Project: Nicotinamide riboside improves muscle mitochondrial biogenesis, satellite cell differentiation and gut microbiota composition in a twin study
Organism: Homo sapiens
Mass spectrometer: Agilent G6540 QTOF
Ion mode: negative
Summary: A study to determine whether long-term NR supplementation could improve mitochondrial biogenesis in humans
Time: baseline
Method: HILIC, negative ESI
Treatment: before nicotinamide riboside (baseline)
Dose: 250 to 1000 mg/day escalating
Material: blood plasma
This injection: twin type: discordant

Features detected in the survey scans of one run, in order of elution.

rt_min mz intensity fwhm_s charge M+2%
3.71 853.007 8.6e2 34 - -
3.71 993.008 8.4e2 24 - -
3.71 777.003 8.3e2 24 - -
3.72 316.991 1.2e3 25 - -
3.72 488.996 1.1e3 25 - -
3.72 192.990 1.0e3 15 - -
3.72 368.991 9.5e2 7 - -
3.72 442.995 9.3e2 6 - -
3.72 551.006 8.8e2 5 - -
3.72 819.008 8.7e2 16 - -
3.73 346.994 1.1e3 29 - -
3.73 262.996 9.5e2 5 - -
3.73 755.004 9.0e2 12 - -
3.73 654.998 8.8e2 11 - -
3.73 667.004 8.7e2 10 - -
3.73 733.005 8.6e2 20 - -
3.73 591.003 8.3e2 12 - -
3.74 604.999 1.2e3 26 - -
3.74 341.000 1.2e3 3 - -
3.74 449.000 1.1e3 13 - -
3.74 440.993 9.8e2 5 - -
3.74 825.006 8.7e2 25 - -
3.74 254.990 8.3e2 8 - -
3.75 440.996 1.3e3 44 - -
3.75 526.999 1.2e3 32 - -
3.75 296.999 1.2e3 5 - -
3.75 748.997 1.1e3 10 - -
3.75 575.001 1.0e3 22 - -
3.75 691.006 1.0e3 4 - -
3.75 572.993 1.0e3 10 - -
3.75 681.003 9.7e2 30 - -
3.75 316.995 9.0e2 8 - -
3.76 741.003 1.0e3 65 - -
3.76 751.005 8.5e2 29 - -
3.76 851.004 8.3e2 22 - -
3.77 468.992 1.1e3 26 - -
3.77 537.003 1.0e3 7 - -
3.77 586.997 1.0e3 14 - -
3.77 342.988 1.0e3 17 - -
3.77 578.999 9.4e2 35 - -
3.77 360.990 9.2e2 4 - -
3.77 310.995 9.1e2 15 - -
3.78 650.999 1.0e3 20 - -
3.78 637.005 1.0e3 15 - -
3.78 288.993 8.8e2 9 - -
3.78 865.000 8.7e2 21 - -
3.79 386.998 1.1e3 5 - -
3.79 631.002 1.1e3 12 - -
3.79 632.999 1.0e3 5 - -
3.79 438.995 9.0e2 13 - -
3.80 418.995 1.3e3 21 - -
3.80 729.001 9.1e2 17 - -
3.80 532.994 8.4e2 7 - -
3.81 298.994 1.1e3 19 - -
3.82 372.993 1.2e3 7 - -
3.82 388.999 1.0e3 6 - -
3.82 763.002 9.5e2 12 - -
3.82 259.000 9.4e2 25 - -
3.82 642.996 9.1e2 12 - -
3.82 735.001 9.1e2 12 - -
3.82 620.991 8.8e2 13 - -
3.83 540.995 1.3e3 46 - -
3.83 544.992 1.1e3 15 - -
3.83 420.997 1.1e3 2 - -
3.83 426.993 1.0e3 27 - -
3.83 709.004 1.0e3 13 - -
3.83 329.004 9.8e2 4 - -
3.83 768.999 9.4e2 21 - -
3.83 757.009 9.2e2 8 - -
3.83 242.988 9.2e2 10 - -
3.83 857.007 8.9e2 3 - -
3.84 368.996 1.2e3 7 - -
3.84 252.993 1.1e3 4 - -
3.84 274.995 1.1e3 20 - -
3.84 472.993 1.1e3 6 - -
3.84 286.991 9.9e2 7 - -
3.84 677.008 9.1e2 6 - -
3.84 320.996 8.2e2 11 - -
3.85 703.004 1.2e3 15 - -
3.85 508.992 1.2e3 7 - -
3.85 314.989 1.1e3 4 - -
3.85 330.992 1.1e3 7 - -
3.85 584.998 1.0e3 20 - -
3.85 366.995 1.0e3 29 - -
3.85 719.002 9.9e2 34 - -
3.85 399.003 8.8e2 4 - -
3.85 410.993 8.3e2 14 - -
3.86 444.988 1.2e3 9 - -
3.86 230.989 1.0e3 16 - -
3.86 370.994 9.9e2 11 - -
3.86 334.989 8.2e2 6 - -
3.87 382.996 1.1e3 8 - -
3.87 510.994 8.8e2 7 - -
3.88 530.994 1.2e3 6 - -
3.88 487.001 1.2e3 17 - -
3.88 663.002 9.9e2 32 - -
3.88 602.999 9.7e2 18 - -
3.88 725.001 9.5e2 49 - -
3.88 442.991 9.5e2 10 - -
3.89 406.994 1.3e3 10 - -
3.89 634.992 1.0e3 4 - -
3.89 1033.992 9.6e2 25 1 -
3.89 338.997 9.3e2 15 - -
3.89 704.998 9.2e2 36 - -
3.89 446.997 9.2e2 29 - -
3.89 298.998 8.4e2 7 - -
3.90 452.995 1.3e3 39 - -
3.90 456.994 1.2e3 34 - -
3.90 715.006 1.1e3 10 - -
3.90 694.998 1.1e3 52 - -
3.90 687.007 9.6e2 7 - -
3.91 470.995 1.1e3 53 - -
3.91 533.001 1.0e3 10 - -
3.91 552.999 9.9e2 24 - -
3.91 570.994 9.7e2 12 - -
3.91 587.004 9.1e2 9 - -
3.91 835.008 8.9e2 20 - -
3.91 644.991 8.7e2 6 - -
3.91 753.002 8.4e2 6 - -
3.92 496.997 1.2e3 9 - -
3.92 679.001 1.0e3 33 - -
3.92 424.994 9.5e2 6 - -
3.92 701.004 9.0e2 29 - -
3.92 823.006 8.6e2 39 - -
3.93 341.001 1.2e3 35 - -
3.93 550.997 1.1e3 19 - -
3.93 466.992 1.1e3 7 - -
3.93 692.998 1.0e3 21 - -
3.93 564.999 1.0e3 38 - -
3.93 775.004 9.1e2 35 - -
3.93 490.989 8.7e2 7 - -
3.94 600.999 1.2e3 51 - -
3.94 493.001 1.2e3 17 - -
3.94 436.997 1.1e3 21 - -
3.94 598.997 1.1e3 41 - -
3.94 416.994 1.0e3 15 - -
3.94 595.001 1.0e3 6 - -
3.94 342.990 8.9e2 3 - -
3.94 626.995 8.7e2 10 - -
3.95 352.991 1.0e3 24 - -
3.95 424.987 9.7e2 7 - -
3.95 657.001 9.6e2 13 - -
3.95 515.002 8.3e2 7 - -
3.96 306.995 1.3e3 10 - -
3.96 549.003 1.1e3 12 - -
3.96 322.994 9.8e2 24 - -
3.96 378.995 9.0e2 12 - -
3.96 664.995 8.6e2 7 - -
3.96 543.000 8.2e2 4 - -
3.97 394.991 1.2e3 18 - -
3.97 537.006 1.0e3 6 - -
3.97 610.999 9.7e2 36 - -
3.97 608.996 9.3e2 26 - -
3.97 677.003 8.8e2 9 - -
3.98 528.998 1.0e3 66 - -
3.98 597.003 1.0e3 13 - -
3.98 560.995 9.1e2 24 - -
3.98 534.997 9.0e2 7 - -
3.99 420.993 1.0e3 3 - -
3.99 338.998 9.6e2 6 - -
3.99 506.996 9.6e2 15 - -
3.99 708.999 9.4e2 8 - -
3.99 661.000 8.9e2 29 - -
3.99 799.005 8.6e2 43 - -
4.00 482.996 1.2e3 42 - -
4.00 697.004 9.4e2 26 - -
4.01 699.000 1.1e3 31 - -
4.01 729.001 1.1e3 37 - -
4.01 474.993 1.1e3 27 - -
4.01 250.992 1.0e3 31 - -
4.01 801.004 9.2e2 46 - -
4.01 599.004 8.9e2 6 - -
4.01 684.999 8.8e2 16 - -
4.01 306.992 8.3e2 6 - -
4.02 294.986 1.3e3 8 - -
4.02 538.995 1.1e3 33 - -
4.02 380.997 1.0e3 18 - -
4.02 791.005 1.0e3 40 - -
4.02 817.003 8.9e2 16 - -
4.02 310.995 8.2e2 6 - -
4.03 228.993 1.0e3 8 - -
4.03 118.993 9.4e2 4 - -
4.03 669.006 8.9e2 7 - -
4.03 680.998 8.9e2 16 - -
4.03 380.994 8.2e2 6 - -
4.04 280.988 1.1e3 9 - -
4.04 518.997 1.1e3 47 - -
4.04 312.993 1.0e3 9 - -
4.04 581.003 1.0e3 45 - -
4.04 392.985 1.0e3 5 - -
4.04 404.998 9.5e2 37 - -
4.04 556.994 9.4e2 26 - -
4.04 727.003 9.3e2 46 - -
4.04 634.999 9.3e2 23 - -
4.04 682.996 9.2e2 7 - -
4.04 913.014 8.6e2 4 - -
4.05 565.003 1.3e3 6 - -
4.05 373.000 1.2e3 26 - -
4.05 655.000 1.1e3 17 - -
4.05 262.993 1.1e3 21 - -
4.05 456.997 1.0e3 13 - -
4.05 831.006 9.7e2 19 - -
4.05 835.005 9.4e2 18 - -
4.05 442.997 9.3e2 25 - -
4.05 627.004 9.2e2 13 - -
4.05 532.993 9.1e2 21 - -
4.05 246.997 8.3e2 10 - -
4.06 673.000 9.6e2 11 - -
4.06 388.996 9.4e2 17 - -
4.06 671.004 9.3e2 13 - -
4.06 604.997 9.1e2 30 - -
4.06 720.999 8.9e2 12 - -
4.06 786.998 8.8e2 5 - -
4.06 454.999 8.6e2 7 - -
4.06 585.004 8.4e2 9 - -
4.06 272.996 8.3e2 15 - -
4.06 819.001 8.2e2 6 - -
4.07 737.003 1.0e3 43 - -
4.07 474.999 9.8e2 11 - -
4.07 777.011 9.0e2 5 - -
4.07 476.990 8.7e2 7 - -
4.08 514.995 1.2e3 28 - -
4.08 594.991 1.1e3 14 - -
4.08 681.009 1.1e3 6 - -
4.08 544.997 1.0e3 11 - -
4.08 290.998 9.4e2 6 - -
4.08 590.997 8.5e2 16 - -
4.09 362.992 1.2e3 37 - -
4.09 560.999 9.2e2 34 - -
4.09 462.997 8.8e2 10 - -
4.09 781.002 8.4e2 24 - -
4.10 504.996 1.1e3 6 - -
4.10 593.000 1.1e3 12 - -
4.10 382.998 9.6e2 18 - -
4.10 428.995 9.5e2 8 - -
4.10 733.001 9.2e2 34 - -
4.10 583.002 9.1e2 5 - -
4.10 542.994 8.4e2 5 - -
4.10 238.994 8.3e2 7 - -
4.11 458.989 1.2e3 8 - -
4.11 452.993 1.2e3 7 - -
4.11 444.989 1.1e3 15 - -
4.11 663.009 1.1e3 11 - -
4.11 438.998 1.1e3 13 - -
4.11 422.996 1.0e3 4 - -
4.11 370.996 1.0e3 21 - -
4.11 697.004 9.8e2 28 - -
4.11 558.997 9.7e2 67 - -
4.11 513.000 9.6e2 34 - -
4.11 569.003 8.2e2 7 - -
4.11 903.010 8.2e2 29 - -
4.12 534.998 1.2e3 13 - -
4.12 262.996 1.1e3 9 - -
4.12 410.996 1.1e3 13 - -
4.12 314.991 1.1e3 9 - -
4.12 779.005 1.0e3 21 - -
4.12 644.993 9.4e2 16 - -
4.12 717.000 9.3e2 27 - -
4.12 723.005 8.5e2 6 - -
4.13 322.993 1.2e3 11 - -
4.13 424.993 1.0e3 21 - -
4.13 713.000 9.8e2 60 - -
4.13 358.992 9.8e2 5 - -
4.13 655.000 9.5e2 17 - -
4.13 807.008 8.9e2 23 - -
4.13 414.995 8.8e2 9 - -
4.13 762.998 8.5e2 14 - -
4.14 491.000 1.2e3 8 - -
4.14 478.999 1.1e3 23 - -
4.14 580.995 1.1e3 15 - -
4.14 522.999 1.1e3 23 - -
4.14 537.002 1.0e3 8 - -
4.14 747.003 9.3e2 39 - -
4.14 633.001 9.3e2 9 - -
4.14 284.997 9.1e2 17 - -
4.14 546.997 9.0e2 7 - -
4.14 753.004 8.7e2 24 - -
4.14 735.003 8.5e2 39 - -
4.14 709.007 8.2e2 27 - -
4.15 396.993 1.2e3 50 - -
4.15 584.995 1.2e3 20 - -
4.15 336.990 1.1e3 18 - -
4.15 605.006 1.1e3 4 - -
4.15 586.997 1.1e3 24 - -
4.15 628.997 1.0e3 5 - -
4.15 804.998 1.0e3 6 - -
4.15 606.996 9.9e2 14 - -
4.15 310.992 9.0e2 6 - -
4.15 792.999 8.8e2 24 - -
4.15 132.868 8.4e2 26 - -
4.15 875.002 8.3e2 18 - -
4.16 460.997 1.3e3 9 - -
4.16 418.993 1.2e3 20 - -
4.16 582.997 1.2e3 8 - -
4.16 572.997 1.2e3 19 - -
4.16 665.001 1.0e3 35 - -
4.16 420.999 1.0e3 8 - -
4.16 302.990 9.9e2 28 - -
4.16 396.999 9.7e2 4 - -
4.16 336.995 9.3e2 6 - -
4.16 492.994 9.3e2 39 - -
4.16 256.989 9.1e2 12 - -
4.16 609.000 8.9e2 13 - -
4.16 759.001 8.7e2 17 - -
4.16 731.001 8.5e2 18 - -
4.17 406.996 1.3e3 28 - -
4.17 617.005 1.2e3 7 - -
4.17 434.994 1.2e3 32 - -
4.17 618.999 1.1e3 39 - -
4.17 402.999 1.1e3 18 - -
4.17 342.992 1.1e3 9 - -
4.17 613.002 1.0e3 17 - -
4.17 508.997 1.0e3 12 - -
4.17 657.005 9.6e2 15 - -
4.17 556.993 9.2e2 17 - -
4.17 170.944 9.0e2 33 - -
4.18 615.000 1.2e3 18 - -
4.18 306.997 1.1e3 12 - -
4.18 648.998 1.0e3 17 - -
4.18 378.992 9.9e2 10 - -
4.18 743.003 9.4e2 32 - -
4.18 722.996 9.2e2 17 - -
4.18 725.000 8.8e2 6 - -
4.18 653.002 8.6e2 25 - -
4.18 705.006 8.6e2 9 - -
4.18 420.990 8.3e2 5 - -
4.18 905.006 8.2e2 6 - -
4.20 548.997 1.2e3 13 - -
4.20 230.987 1.1e3 15 - -
4.20 530.995 1.1e3 12 - -
4.20 468.996 1.1e3 34 - -
4.20 520.997 1.1e3 21 - -
4.20 485.001 1.0e3 7 - -
4.20 676.997 9.5e2 17 - -
4.20 486.999 9.2e2 6 - -
4.20 702.999 9.0e2 26 - -
4.20 849.004 8.6e2 72 - -
4.20 624.996 8.6e2 10 - -
4.20 527.003 8.5e2 4 - -
4.20 917.008 8.2e2 18 - -
4.20 789.007 8.2e2 15 - -
4.20 827.006 8.2e2 15 - -
4.21 450.995 1.2e3 34 - -
4.21 186.104 1.2e3 60 - -
4.21 446.995 1.0e3 9 - -
4.21 494.992 1.0e3 40 - -
4.21 389.000 9.8e2 5 - -
4.21 689.001 9.4e2 33 - -
4.21 739.002 9.1e2 29 - -
4.21 437.002 9.0e2 12 - -
4.21 338.996 8.6e2 12 - -
4.21 364.998 8.4e2 5 - -
4.21 510.998 8.4e2 17 - -
4.22 376.992 1.3e3 28 - -
4.22 372.993 1.2e3 4 - -
4.22 416.997 1.1e3 19 - -
4.22 570.998 1.1e3 17 - -
4.22 637.000 1.1e3 36 - -
4.22 316.992 1.0e3 7 - -
4.22 590.994 1.0e3 13 - -
4.22 668.999 9.6e2 23 - -
4.22 348.994 9.3e2 31 - -
4.23 400.994 1.3e3 35 - -
4.23 226.995 1.0e3 12 - -
4.23 647.000 9.9e2 21 - -
4.23 599.004 9.8e2 9 - -
4.23 659.007 9.3e2 12 - -
4.23 727.001 9.1e2 18 - -
4.23 603.003 8.3e2 10 - -
4.23 588.994 8.3e2 22 - -
4.24 616.997 1.1e3 11 - -
4.24 428.997 9.8e2 10 - -
4.24 360.996 9.8e2 15 - -
4.24 763.004 9.1e2 21 - -
4.24 805.010 8.7e2 21 - -
4.24 642.998 8.5e2 5 - -
4.24 398.997 8.3e2 24 - -
4.25 352.991 1.1e3 14 - -
4.25 505.003 1.1e3 31 - -
4.25 747.002 1.0e3 21 - -
4.25 512.998 9.8e2 15 - -
4.25 719.007 8.9e2 26 - -
4.25 569.005 8.5e2 8 - -
4.25 751.005 8.2e2 23 - -
4.26 525.000 1.3e3 13 - -
4.26 565.000 1.2e3 10 - -
4.26 318.990 1.0e3 5 - -
4.26 336.990 1.0e3 4 - -
4.26 691.001 1.0e3 8 - -
4.26 452.995 9.1e2 8 - -
4.26 474.995 8.8e2 17 - -
4.26 448.998 8.6e2 22 - -
4.26 812.994 8.2e2 6 - -
4.27 490.994 1.2e3 31 - -
4.27 332.997 1.1e3 21 - -
4.27 472.999 1.1e3 13 - -
4.27 678.999 1.1e3 13 - -
4.27 628.994 9.3e2 5 - -
4.27 579.002 9.0e2 17 - -
4.27 720.997 8.9e2 21 - -
